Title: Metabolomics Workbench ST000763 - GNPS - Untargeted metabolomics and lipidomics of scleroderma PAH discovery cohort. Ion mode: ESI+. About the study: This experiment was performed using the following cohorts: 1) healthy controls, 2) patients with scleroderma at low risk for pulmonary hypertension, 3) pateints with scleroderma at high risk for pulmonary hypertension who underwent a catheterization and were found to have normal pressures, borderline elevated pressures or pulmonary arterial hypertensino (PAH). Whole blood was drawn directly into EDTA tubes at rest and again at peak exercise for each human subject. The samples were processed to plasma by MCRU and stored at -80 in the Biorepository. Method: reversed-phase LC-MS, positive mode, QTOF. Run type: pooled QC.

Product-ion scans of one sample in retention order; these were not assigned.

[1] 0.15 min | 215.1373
m/z=112.925; intensity=14,
m/z=113.952; intensity=100,
m/z=127.087; intensity=13,
m/z=131.078; intensity=16,
m/z=131.962; intensity=11,
m/z=154.932; intensity=39,
m/z=154.976; intensity=85,
m/z=155.008; intensity=7,
m/z=173.127; intensity=36,
m/z=174.005; intensity=13

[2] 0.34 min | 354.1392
m/z=59.049; intensity=6,
m/z=131.028; intensity=100,
m/z=189.067; intensity=12,
m/z=213.036; intensity=2,
m/z=247.107; intensity=34,
m/z=265.118; intensity=3,
m/z=317.042; intensity=14,
m/z=319.105; intensity=7,
m/z=337.075; intensity=3,
m/z=337.103; intensity=15

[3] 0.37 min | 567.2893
m/z=284.967; intensity=36,
m/z=387.070; intensity=66,
m/z=403.058; intensity=60,
m/z=466.946; intensity=34,
m/z=468.949; intensity=37,
m/z=484.871; intensity=37,
m/z=484.920; intensity=35,
m/z=485.019; intensity=51,
m/z=485.061; intensity=100,
m/z=550.300; intensity=54

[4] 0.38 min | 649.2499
m/z=136.941; intensity=7,
m/z=299.139; intensity=17,
m/z=332.892; intensity=6,
m/z=387.077; intensity=9,
m/z=419.032; intensity=12,
m/z=485.061; intensity=18,
m/z=551.205; intensity=6,
m/z=589.106; intensity=7,
m/z=631.237; intensity=8,
m/z=649.251; intensity=100

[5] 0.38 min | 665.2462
m/z=307.003; intensity=35,
m/z=315.130; intensity=48,
m/z=419.035; intensity=50,
m/z=485.052; intensity=50,
m/z=501.037; intensity=100,
m/z=567.037; intensity=54,
m/z=583.046; intensity=33,
m/z=605.241; intensity=34,
m/z=627.221; intensity=50,
m/z=647.220; intensity=62

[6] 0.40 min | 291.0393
m/z=94.928; intensity=1,
m/z=96.928; intensity=2,
m/z=208.987; intensity=1,
m/z=291.038; intensity=100

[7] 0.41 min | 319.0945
m/z=94.930; intensity=2,
m/z=136.940; intensity=22,
m/z=138.939; intensity=38,
m/z=218.943; intensity=11,
m/z=220.903; intensity=2,
m/z=220.942; intensity=20,
m/z=234.919; intensity=2,
m/z=236.915; intensity=11,
m/z=274.911; intensity=2,
m/z=319.095; intensity=100

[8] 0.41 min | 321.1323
m/z=138.937; intensity=24,
m/z=140.938; intensity=8,
m/z=159.043; intensity=7,
m/z=207.063; intensity=33,
m/z=220.937; intensity=6,
m/z=222.941; intensity=6,
m/z=222.986; intensity=7,
m/z=236.929; intensity=7,
m/z=303.122; intensity=28,
m/z=321.128; intensity=100

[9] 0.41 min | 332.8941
m/z=136.940; intensity=100,
m/z=234.916; intensity=76,
m/z=332.895; intensity=28

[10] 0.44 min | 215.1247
m/z=69.962; intensity=4,
m/z=102.093; intensity=1,
m/z=113.950; intensity=15,
m/z=116.892; intensity=3,
m/z=121.100; intensity=2,
m/z=137.073; intensity=18,
m/z=154.978; intensity=20,
m/z=173.129; intensity=8,
m/z=215.123; intensity=100

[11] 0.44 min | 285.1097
m/z=120.966; intensity=8,
m/z=198.090; intensity=6,
m/z=200.096; intensity=3,
m/z=202.969; intensity=23,
m/z=215.119; intensity=4,
m/z=226.083; intensity=2,
m/z=228.091; intensity=7,
m/z=228.104; intensity=2,
m/z=243.112; intensity=12,
m/z=285.113; intensity=100

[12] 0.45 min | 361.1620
m/z=136.938; intensity=1,
m/z=136.977; intensity=7,
m/z=180.971; intensity=2,
m/z=240.983; intensity=2,
m/z=278.933; intensity=2,
m/z=278.957; intensity=15,
m/z=279.044; intensity=2,
m/z=301.073; intensity=2,
m/z=316.952; intensity=6,
m/z=361.163; intensity=100

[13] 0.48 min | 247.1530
m/z=55.021; intensity=35,
m/z=59.049; intensity=35,
m/z=113.060; intensity=100,
m/z=121.006; intensity=43,
m/z=131.071; intensity=17,
m/z=133.065; intensity=64,
m/z=189.114; intensity=18,
m/z=222.915; intensity=22,
m/z=227.191; intensity=28,
m/z=230.143; intensity=17

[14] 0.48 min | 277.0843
m/z=156.931; intensity=2,
m/z=157.015; intensity=5,
m/z=167.072; intensity=3,
m/z=217.037; intensity=3,
m/z=232.067; intensity=27,
m/z=260.157; intensity=4,
m/z=277.085; intensity=100

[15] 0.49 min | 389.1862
m/z=105.070; intensity=20,
m/z=106.074; intensity=14,
m/z=107.076; intensity=7,
m/z=122.072; intensity=3,
m/z=165.072; intensity=15,
m/z=166.078; intensity=22,
m/z=201.046; intensity=100,
m/z=223.044; intensity=4,
m/z=307.007; intensity=4,
m/z=329.063; intensity=10

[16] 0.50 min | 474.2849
m/z=59.063; intensity=22,
m/z=88.077; intensity=100,
m/z=88.114; intensity=84,
m/z=105.072; intensity=5,
m/z=119.086; intensity=6,
m/z=267.114; intensity=4,
m/z=387.179; intensity=36,
m/z=415.200; intensity=8,
m/z=415.219; intensity=4,
m/z=457.211; intensity=5

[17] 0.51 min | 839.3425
m/z=425.137; intensity=38,
m/z=453.167; intensity=100,
m/z=839.338; intensity=13

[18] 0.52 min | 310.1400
m/z=133.063; intensity=5,
m/z=145.097; intensity=1,
m/z=148.114; intensity=4,
m/z=223.122; intensity=3,
m/z=265.172; intensity=8,
m/z=269.064; intensity=8,
m/z=282.060; intensity=5,
m/z=293.185; intensity=5,
m/z=293.198; intensity=5,
m/z=310.143; intensity=100

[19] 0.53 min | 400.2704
m/z=88.114; intensity=22,
m/z=100.113; intensity=58,
m/z=123.121; intensity=7,
m/z=221.154; intensity=7,
m/z=257.965; intensity=8,
m/z=340.139; intensity=12,
m/z=347.264; intensity=6,
m/z=383.209; intensity=12,
m/z=383.283; intensity=23,
m/z=400.269; intensity=100

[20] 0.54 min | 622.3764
m/z=208.136; intensity=6,
m/z=208.163; intensity=4,
m/z=219.175; intensity=72,
m/z=236.138; intensity=4,
m/z=387.185; intensity=11,
m/z=404.207; intensity=6,
m/z=437.191; intensity=25,
m/z=562.271; intensity=4,
m/z=604.350; intensity=4,
m/z=622.373; intensity=100

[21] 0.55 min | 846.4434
m/z=119.086; intensity=14,
m/z=135.081; intensity=6,
m/z=281.139; intensity=12,
m/z=295.119; intensity=3,
m/z=397.202; intensity=4,
m/z=415.211; intensity=100,
m/z=432.238; intensity=47,
m/z=846.440; intensity=18

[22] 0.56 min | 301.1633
m/z=67.059; intensity=8,
m/z=113.059; intensity=28,
m/z=135.076; intensity=8,
m/z=180.977; intensity=100,
m/z=188.994; intensity=13,
m/z=240.088; intensity=15,
m/z=240.998; intensity=11,
m/z=255.106; intensity=36,
m/z=284.125; intensity=8,
m/z=301.163; intensity=12

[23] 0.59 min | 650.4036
m/z=119.086; intensity=5,
m/z=219.174; intensity=68,
m/z=235.181; intensity=8,
m/z=236.181; intensity=6,
m/z=415.210; intensity=19,
m/z=432.238; intensity=4,
m/z=437.191; intensity=6,
m/z=438.204; intensity=3,
m/z=454.179; intensity=4,
m/z=650.402; intensity=100

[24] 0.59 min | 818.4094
m/z=119.086; intensity=11,
m/z=135.081; intensity=3,
m/z=267.123; intensity=2,
m/z=281.139; intensity=5,
m/z=387.181; intensity=26,
m/z=404.207; intensity=14,
m/z=415.212; intensity=100,
m/z=432.238; intensity=48,
m/z=818.407; intensity=26

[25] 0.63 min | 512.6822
m/z=97.079; intensity=22,
m/z=98.099; intensity=30,
m/z=259.060; intensity=16,
m/z=283.172; intensity=16,
m/z=327.201; intensity=100,
m/z=415.224; intensity=25,
m/z=453.143; intensity=37,
m/z=453.163; intensity=38,
m/z=477.350; intensity=16,
m/z=495.376; intensity=22

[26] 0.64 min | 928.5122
m/z=415.212; intensity=5,
m/z=453.160; intensity=3,
m/z=454.167; intensity=3,
m/z=513.179; intensity=33,
m/z=514.182; intensity=32,
m/z=514.317; intensity=100,
m/z=868.364; intensity=10

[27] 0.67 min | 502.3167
m/z=70.068; intensity=4,
m/z=88.077; intensity=92,
m/z=88.114; intensity=100,
m/z=119.086; intensity=49,
m/z=135.081; intensity=10,
m/z=281.140; intensity=8,
m/z=295.117; intensity=3,
m/z=415.212; intensity=97,
m/z=500.697; intensity=3

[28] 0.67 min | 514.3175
m/z=55.058; intensity=2,
m/z=83.088; intensity=5,
m/z=100.114; intensity=45,
m/z=119.086; intensity=23,
m/z=135.081; intensity=5,
m/z=281.139; intensity=5,
m/z=295.118; intensity=1,
m/z=415.212; intensity=40,
m/z=512.681; intensity=2,
m/z=514.315; intensity=100

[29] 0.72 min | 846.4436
m/z=119.086; intensity=12,
m/z=135.081; intensity=5,
m/z=281.139; intensity=11,
m/z=295.119; intensity=3,
m/z=397.202; intensity=3,
m/z=415.212; intensity=100,
m/z=432.238; intensity=40,
m/z=846.441; intensity=14

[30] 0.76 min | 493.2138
m/z=320.914; intensity=8,
m/z=331.132; intensity=36,
m/z=339.036; intensity=7,
m/z=377.090; intensity=18,
m/z=387.195; intensity=17,
m/z=395.102; intensity=31,
m/z=432.881; intensity=26,
m/z=433.152; intensity=23,
m/z=451.166; intensity=100,
m/z=493.212; intensity=94

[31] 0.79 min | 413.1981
m/z=69.037; intensity=4,
m/z=105.078; intensity=7,
m/z=129.057; intensity=5,
m/z=133.065; intensity=100,
m/z=145.104; intensity=6,
m/z=151.079; intensity=10,
m/z=263.128; intensity=21,
m/z=279.121; intensity=51,
m/z=395.188; intensity=24,
m/z=413.196; intensity=98

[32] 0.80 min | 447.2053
m/z=98.985; intensity=14,
m/z=119.087; intensity=13,
m/z=133.104; intensity=17,
m/z=208.958; intensity=22,
m/z=318.929; intensity=15,
m/z=319.925; intensity=35,
m/z=428.902; intensity=18,
m/z=429.898; intensity=100,
m/z=430.227; intensity=71,
m/z=447.202; intensity=53

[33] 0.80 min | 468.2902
m/z=100.113; intensity=30,
m/z=313.106; intensity=3,
m/z=321.027; intensity=4,
m/z=331.128; intensity=8,
m/z=338.047; intensity=2,
m/z=387.194; intensity=7,
m/z=395.101; intensity=12,
m/z=433.338; intensity=4,
m/z=451.164; intensity=23,
m/z=468.287; intensity=100

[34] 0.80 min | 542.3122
m/z=100.112; intensity=15,
m/z=147.116; intensity=5,
m/z=327.213; intensity=13,
m/z=413.056; intensity=16,
m/z=443.205; intensity=10,
m/z=453.142; intensity=5,
m/z=469.113; intensity=47,
m/z=489.137; intensity=8,
m/z=525.179; intensity=67,
m/z=542.318; intensity=100

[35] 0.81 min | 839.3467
m/z=423.155; intensity=5,
m/z=424.163; intensity=4,
m/z=425.148; intensity=52,
m/z=453.168; intensity=100,
m/z=454.179; intensity=3,
m/z=455.170; intensity=11,
m/z=839.346; intensity=13

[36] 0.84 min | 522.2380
m/z=260.992; intensity=6,
m/z=337.028; intensity=12,
m/z=393.088; intensity=41,
m/z=437.196; intensity=5,
m/z=449.152; intensity=100,
m/z=505.211; intensity=8,
m/z=522.243; intensity=15

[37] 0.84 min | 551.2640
m/z=59.063; intensity=7,
m/z=137.076; intensity=2,
m/z=394.090; intensity=1,
m/z=415.232; intensity=2,
m/z=431.249; intensity=2,
m/z=453.170; intensity=14,
m/z=491.123; intensity=16,
m/z=491.155; intensity=1,
m/z=551.267; intensity=100

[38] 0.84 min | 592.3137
m/z=88.116; intensity=2,
m/z=100.114; intensity=5,
m/z=331.131; intensity=3,
m/z=339.034; intensity=1,
m/z=387.197; intensity=4,
m/z=395.103; intensity=4,
m/z=433.158; intensity=4,
m/z=451.165; intensity=19,
m/z=493.213; intensity=12,
m/z=592.318; intensity=100

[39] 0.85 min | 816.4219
m/z=119.086; intensity=10,
m/z=133.064; intensity=12,
m/z=251.129; intensity=64,
m/z=281.135; intensity=10,
m/z=385.201; intensity=37,
m/z=402.228; intensity=24,
m/z=415.210; intensity=100,
m/z=420.203; intensity=5,
m/z=432.242; intensity=31,
m/z=816.425; intensity=26

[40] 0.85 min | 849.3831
m/z=119.086; intensity=3,
m/z=415.215; intensity=4,
m/z=416.214; intensity=10,
m/z=417.218; intensity=14,
m/z=418.223; intensity=5,
m/z=435.168; intensity=100,
m/z=435.246; intensity=4,
m/z=437.193; intensity=67,
m/z=453.174; intensity=5,
m/z=849.376; intensity=34

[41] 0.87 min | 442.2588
m/z=83.089; intensity=1,
m/z=100.114; intensity=15,
m/z=119.086; intensity=19,
m/z=133.064; intensity=1,
m/z=135.081; intensity=4,
m/z=159.121; intensity=1,
m/z=247.134; intensity=2,
m/z=263.129; intensity=6,
m/z=397.199; intensity=20,
m/z=442.260; intensity=100

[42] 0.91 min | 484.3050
m/z=88.078; intensity=5,
m/z=88.114; intensity=10,
m/z=100.114; intensity=26,
m/z=133.066; intensity=9,
m/z=251.129; intensity=11,
m/z=385.202; intensity=3,
m/z=431.349; intensity=2,
m/z=449.363; intensity=2,
m/z=467.373; intensity=3,
m/z=484.305; intensity=100

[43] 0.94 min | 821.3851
m/z=407.181; intensity=100,
m/z=423.157; intensity=4,
m/z=437.193; intensity=84,
m/z=453.166; intensity=10,
m/z=479.241; intensity=5,
m/z=821.381; intensity=37

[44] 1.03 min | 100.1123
m/z=53.042; intensity=3,
m/z=55.058; intensity=100,
m/z=83.088; intensity=75,
m/z=100.115; intensity=69

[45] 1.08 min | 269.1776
m/z=80.975; intensity=12,
m/z=98.985; intensity=94,
m/z=99.990; intensity=7,
m/z=100.989; intensity=100,
m/z=155.049; intensity=10,
m/z=156.051; intensity=9,
m/z=157.050; intensity=11,
m/z=212.110; intensity=8,
m/z=213.113; intensity=31,
m/z=269.178; intensity=59

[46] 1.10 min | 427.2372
m/z=59.064; intensity=27,
m/z=88.118; intensity=5,
m/z=100.115; intensity=6,
m/z=101.108; intensity=3,
m/z=119.082; intensity=6,
m/z=119.094; intensity=1,
m/z=344.985; intensity=2,
m/z=395.168; intensity=8,
m/z=427.240; intensity=100

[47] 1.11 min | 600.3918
m/z=83.091; intensity=5,
m/z=100.118; intensity=9,
m/z=119.087; intensity=11,
m/z=135.086; intensity=6,
m/z=334.149; intensity=5,
m/z=415.215; intensity=26,
m/z=434.160; intensity=6,
m/z=538.277; intensity=5,
m/z=542.315; intensity=13,
m/z=600.390; intensity=100

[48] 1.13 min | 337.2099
m/z=59.063; intensity=83,
m/z=133.066; intensity=42,
m/z=145.064; intensity=7,
m/z=159.124; intensity=7,
m/z=187.113; intensity=27,
m/z=195.085; intensity=8,
m/z=236.143; intensity=6,
m/z=254.157; intensity=18,
m/z=279.092; intensity=18,
m/z=337.214; intensity=100

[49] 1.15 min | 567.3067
m/z=146.990; intensity=5,
m/z=233.092; intensity=5,
m/z=289.152; intensity=39,
m/z=301.141; intensity=100,
m/z=383.255; intensity=4,
m/z=508.229; intensity=4,
m/z=508.254; intensity=10

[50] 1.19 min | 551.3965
m/z=119.088; intensity=24,
m/z=120.091; intensity=16,
m/z=211.107; intensity=15,
m/z=267.172; intensity=40,
m/z=268.177; intensity=48,
m/z=431.245; intensity=26,
m/z=458.795; intensity=14,
m/z=492.278; intensity=45,
m/z=534.255; intensity=100,
m/z=534.340; intensity=36

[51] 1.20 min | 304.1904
m/z=107.048; intensity=37,
m/z=113.060; intensity=46,
m/z=135.081; intensity=100,
m/z=185.095; intensity=11,
m/z=193.126; intensity=22,
m/z=262.988; intensity=13,
m/z=269.159; intensity=13,
m/z=287.158; intensity=49,
m/z=287.183; intensity=14,
m/z=287.226; intensity=14

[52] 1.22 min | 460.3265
m/z=119.086; intensity=39,
m/z=133.065; intensity=63,
m/z=135.080; intensity=17,
m/z=231.102; intensity=16,
m/z=233.118; intensity=12,
m/z=249.110; intensity=100,
m/z=291.159; intensity=10,
m/z=309.168; intensity=26,
m/z=415.211; intensity=67,
m/z=425.233; intensity=20

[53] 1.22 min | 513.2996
m/z=59.062; intensity=47,
m/z=155.004; intensity=7,
m/z=184.073; intensity=36,
m/z=184.084; intensity=16,
m/z=453.156; intensity=50,
m/z=453.170; intensity=19,
m/z=454.229; intensity=100

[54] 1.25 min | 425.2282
m/z=85.028; intensity=16,
m/z=99.047; intensity=23,
m/z=133.066; intensity=100,
m/z=141.094; intensity=23,
m/z=177.134; intensity=12,
m/z=233.122; intensity=14,
m/z=249.111; intensity=18,
m/z=291.158; intensity=60,
m/z=362.942; intensity=17,
m/z=425.228; intensity=30

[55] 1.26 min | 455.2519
m/z=59.063; intensity=26,
m/z=59.076; intensity=5,
m/z=100.116; intensity=2,
m/z=119.087; intensity=20,
m/z=133.065; intensity=7,
m/z=283.174; intensity=4,
m/z=305.173; intensity=3,
m/z=395.146; intensity=6,
m/z=455.253; intensity=100

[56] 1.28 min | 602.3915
m/z=104.109; intensity=3,
m/z=184.073; intensity=12,
m/z=526.331; intensity=5,
m/z=544.339; intensity=100,
m/z=602.394; intensity=10

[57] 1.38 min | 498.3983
m/z=100.112; intensity=10,
m/z=133.087; intensity=6,
m/z=184.074; intensity=100,
m/z=185.076; intensity=49,
m/z=186.078; intensity=34,
m/z=327.201; intensity=19,
m/z=372.967; intensity=7,
m/z=399.256; intensity=10,
m/z=480.329; intensity=11,
m/z=481.377; intensity=15

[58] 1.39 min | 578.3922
m/z=104.108; intensity=2,
m/z=184.073; intensity=12,
m/z=451.163; intensity=5,
m/z=502.331; intensity=7,
m/z=520.340; intensity=100,
m/z=561.274; intensity=6,
m/z=578.390; intensity=11

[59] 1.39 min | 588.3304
m/z=100.114; intensity=9,
m/z=105.070; intensity=3,
m/z=119.083; intensity=1,
m/z=369.176; intensity=3,
m/z=485.198; intensity=3,
m/z=489.230; intensity=15,
m/z=494.157; intensity=7,
m/z=571.260; intensity=1,
m/z=571.277; intensity=5,
m/z=588.335; intensity=100

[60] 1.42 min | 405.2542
m/z=129.019; intensity=86,
m/z=131.022; intensity=41,
m/z=139.002; intensity=36,
m/z=185.079; intensity=58,
m/z=186.083; intensity=56,
m/z=187.086; intensity=53,
m/z=261.159; intensity=44,
m/z=330.164; intensity=35,
m/z=331.165; intensity=100,
m/z=363.227; intensity=42
